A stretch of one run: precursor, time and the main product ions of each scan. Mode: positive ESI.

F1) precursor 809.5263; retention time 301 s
155.0577 [33]
195.0717 [43]
737.5079 [131]
806.4877 [50]
807.5054 [254]
809.5258 [1000]

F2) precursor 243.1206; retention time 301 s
98.0302 [36]
98.9464 [1000]
99.9492 [31]
102.9380 [31]
116.9592 [306]
120.0542 [167]
124.0605 [52]
134.9711 [117]
152.9835 [78]
153.0418 [32]
154.0507 [164]
158.9768 [29]

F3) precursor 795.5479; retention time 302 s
793.4943 [39]
795.5470 [1000]

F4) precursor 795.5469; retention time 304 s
133.0596 [10]
792.9216 [10]
793.5179 [84]
795.5461 [1000]

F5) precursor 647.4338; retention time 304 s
110.0431 [26]
614.3793 [29]
614.8784 [30]
625.3858 [27]
643.9113 [30]
644.4004 [33]
647.4335 [1000]

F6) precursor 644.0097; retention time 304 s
86.0635 [147]
128.9292 [139]
155.0580 [131]
197.1105 [175]
226.1065 [137]
607.3871 [262]
641.2048 [1000]
642.2108 [337]

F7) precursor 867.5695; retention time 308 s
131.0459 [14]
795.5429 [41]
796.5581 [16]
865.5245 [11]
867.5693 [1000]

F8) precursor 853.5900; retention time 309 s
644.0049 [5]
851.5309 [9]
853.5891 [1000]

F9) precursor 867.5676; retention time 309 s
795.5527 [49]
796.5664 [12]
865.5494 [12]
867.5706 [1000]

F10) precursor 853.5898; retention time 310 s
195.0679 [5]
851.5391 [10]
853.5905 [1000]

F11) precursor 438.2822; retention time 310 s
70.0331 [26]
110.0419 [19]
129.0768 [36]
183.1264 [25]
187.0932 [17]
210.2027 [27]
222.9499 [38]
229.1405 [21]
290.9343 [17]
320.2462 [18]
326.1975 [22]
435.2917 [22]
438.2815 [1000]

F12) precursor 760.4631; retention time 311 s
89.0282 [85]
102.0420 [26]
131.0445 [29]
133.0601 [171]
144.0522 [72]
166.0691 [128]
177.0931 [101]
188.0826 [74]
210.0974 [88]
221.1218 [61]
235.7787 [41]
254.1282 [46]
333.1753 [29]
687.4114 [45]
701.4179 [56]
701.7528 [52]
702.4186 [28]
716.0944 [76]
716.4353 [100]
716.7643 [87]
717.0980 [32]
730.7716 [86]
731.1064 [78]
731.4429 [88]
731.7781 [35]
745.7822 [29]
758.4335 [28]
760.4604 [1000]

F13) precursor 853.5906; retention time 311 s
851.5431 [23]
853.5897 [1000]

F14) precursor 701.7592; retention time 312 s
80.0231 [16]
89.0289 [46]
117.0636 [14]
124.0532 [11]
133.0616 [71]
134.0632 [20]
144.0539 [59]
166.0686 [55]
177.0920 [76]
178.0957 [12]
188.0836 [49]
210.0979 [19]
221.1191 [23]
232.1102 [18]
289.1502 [17]
375.1922 [12]
657.4008 [48]
657.7298 [24]
658.0635 [26]
672.0777 [53]
672.4050 [70]
672.7388 [27]
673.0750 [16]
686.7531 [11]
687.0920 [11]
699.7502 [13]
701.7574 [1000]

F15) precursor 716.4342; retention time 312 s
89.0295 [51]
133.0606 [71]
144.0523 [83]
146.0706 [20]
166.0678 [46]
177.0901 [102]
188.0819 [72]
221.1190 [22]
232.1130 [27]
331.1596 [13]
419.2152 [13]
642.7190 [19]
643.0521 [19]
657.3911 [45]
657.7351 [24]
672.0721 [80]
672.4030 [39]
672.7437 [35]
686.7491 [72]
687.0809 [69]
687.4181 [36]
687.7426 [14]
694.7419 [13]
701.7573 [15]
713.4135 [25]
714.4282 [20]
716.4326 [1000]

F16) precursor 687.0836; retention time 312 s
89.0292 [43]
124.0535 [11]
133.0604 [75]
144.0530 [49]
166.0684 [44]
177.0913 [45]
188.0841 [30]
210.0990 [19]
221.1221 [21]
232.1119 [16]
254.1290 [17]
289.1541 [11]
375.1920 [12]
642.7201 [33]
643.0588 [33]
643.3893 [21]
657.3932 [53]
657.7294 [50]
658.0671 [45]
658.4053 [26]
672.4116 [24]
672.7349 [11]
684.7390 [27]
685.0702 [12]
685.4141 [10]
687.0826 [1000]

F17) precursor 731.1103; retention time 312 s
89.0294 [86]
133.0605 [157]
144.0526 [86]
166.0678 [90]
177.0897 [78]
188.0829 [36]
194.9839 [34]
210.0988 [49]
221.1017 [23]
221.1223 [33]
232.1136 [22]
643.0552 [28]
657.3939 [66]
657.7339 [39]
658.0700 [25]
672.0743 [41]
672.4014 [60]
672.7502 [41]
673.0715 [27]
686.7484 [116]
687.0833 [101]
687.4189 [66]
687.7487 [34]
701.4217 [96]
701.7554 [115]
702.0869 [61]
728.4245 [41]
731.1108 [1000]

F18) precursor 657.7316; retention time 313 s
89.0289 [40]
124.0567 [14]
133.0614 [100]
134.0635 [11]
144.0526 [35]
166.0688 [48]
177.0917 [42]
188.0829 [36]
195.0631 [9]
210.0963 [14]
221.1216 [17]
287.1313 [12]
289.1520 [10]
375.1899 [15]
613.3715 [27]
613.7042 [19]
628.0429 [70]
628.3746 [43]
628.7125 [34]
629.0514 [15]
629.3813 [13]
642.7178 [10]
655.3936 [28]
655.7203 [13]
656.0557 [10]
657.7301 [1000]

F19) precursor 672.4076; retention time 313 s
89.0285 [53]
133.0604 [69]
144.0541 [45]
146.0691 [13]
166.0690 [56]
177.0915 [54]
188.0827 [25]
195.0699 [29]
210.0978 [14]
221.1201 [18]
232.1110 [12]
254.1273 [15]
331.1576 [14]
375.1902 [18]
598.6992 [13]
628.0448 [47]
628.3770 [36]
628.7089 [18]
642.7247 [90]
643.0568 [72]
643.3840 [40]
643.7241 [23]
657.3978 [29]
669.3806 [19]
670.0568 [20]
670.3973 [21]
670.7428 [18]
672.4060 [1000]

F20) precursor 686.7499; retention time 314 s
89.0294 [66]
124.0541 [19]
133.0601 [99]
144.0532 [67]
166.0679 [72]
177.0915 [78]
188.0837 [37]
210.0968 [38]
221.1215 [26]
254.1275 [15]
333.1812 [23]
613.7153 [22]
628.0454 [27]
628.3794 [32]
642.7162 [74]
643.0540 [76]
643.3894 [36]
657.3956 [72]
657.7299 [57]
658.0620 [44]
658.4050 [20]
672.0731 [26]
672.7405 [15]
683.3895 [26]
683.8882 [36]
684.4000 [26]
685.0738 [27]
686.7466 [1000]

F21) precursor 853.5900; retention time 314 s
221.1233 [6]
850.0208 [6]
851.5648 [64]
851.6841 [5]
851.9984 [8]
853.5895 [1000]

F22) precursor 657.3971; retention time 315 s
87.0126 [17]
89.0296 [43]
99.0509 [18]
117.0670 [21]
128.9263 [19]
133.0616 [79]
134.0625 [22]
144.0540 [59]
157.0992 [93]
166.0670 [58]
177.0920 [78]
188.0856 [18]
232.1156 [18]
254.1254 [26]
289.1581 [22]
333.1725 [23]
375.2142 [20]
569.3423 [17]
613.3636 [23]
613.7056 [39]
614.0431 [19]
628.0442 [91]
628.3789 [84]
654.7048 [21]
655.0324 [23]
655.3915 [30]
657.3983 [1000]

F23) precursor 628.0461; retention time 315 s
89.0289 [49]
133.0626 [92]
144.0519 [62]
166.0683 [85]
173.0588 [21]
177.0906 [43]
188.0858 [27]
195.0647 [22]
221.1215 [23]
377.2072 [17]
592.8768 [21]
598.6957 [96]
599.0268 [48]
599.3737 [41]
603.3533 [22]
613.3425 [20]
624.0322 [25]
625.0372 [77]
625.3123 [22]
625.3517 [40]
625.6882 [55]
626.0364 [54]
626.3609 [31]
628.0454 [1000]

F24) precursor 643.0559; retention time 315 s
89.0296 [37]
99.0521 [37]
115.0465 [22]
117.0616 [24]
124.0542 [22]
129.0786 [23]
133.0603 [111]
144.0531 [62]
157.0997 [95]
158.1042 [27]
166.0684 [62]
177.0920 [87]
178.0955 [23]
569.6790 [20]
598.6855 [52]
599.0280 [41]
599.3652 [36]
613.3738 [98]
613.7072 [103]
614.0464 [28]
617.7153 [21]
639.3858 [20]
639.8777 [29]
640.0312 [24]
640.7062 [45]
641.0449 [25]
641.3833 [36]
643.0551 [1000]

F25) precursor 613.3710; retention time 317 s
89.0299 [105]
102.0370 [64]
133.0611 [102]
144.0525 [85]
177.0919 [84]
210.0979 [83]
228.9665 [187]
570.3737 [56]
584.0159 [51]
584.3459 [57]
610.3479 [96]
611.3443 [73]
613.3776 [1000]

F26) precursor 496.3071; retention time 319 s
195.0668 [47]
301.1311 [98]
460.8075 [36]
467.3058 [101]
467.8006 [38]
496.3071 [1000]

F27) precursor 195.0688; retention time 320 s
69.0112 [20]
70.0311 [24]
83.0290 [126]
98.0317 [27]
109.0117 [32]
110.0435 [296]
123.0166 [170]
124.0869 [21]
138.0417 [1000]
139.0447 [45]
154.0503 [26]
195.0688 [260]

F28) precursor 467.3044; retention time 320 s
104.9623 [12]
117.0661 [8]
140.9362 [8]
195.0683 [15]
467.3045 [1000]

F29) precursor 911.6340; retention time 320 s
909.5785 [17]
911.6335 [1000]

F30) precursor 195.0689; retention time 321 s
69.0107 [24]
70.0313 [28]
83.0289 [83]
98.0302 [46]
109.0123 [35]
110.0436 [287]
123.0169 [163]
124.0862 [21]
138.0417 [1000]
139.0438 [40]
154.0517 [26]
195.0686 [328]

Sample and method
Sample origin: Paenibacillus
Instrument: impact HD
Preparation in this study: Culture extracts by C18 SPE eluted with methanol; UltiMate 3000 UPLC, Kinetex C18 column (50x2.1 mm), Bruker maXis Impact Q-TOF, ESI positive mode.
Time: 48 h
Medium: Nutrient Broth
Material: bacterial culture extract
Study: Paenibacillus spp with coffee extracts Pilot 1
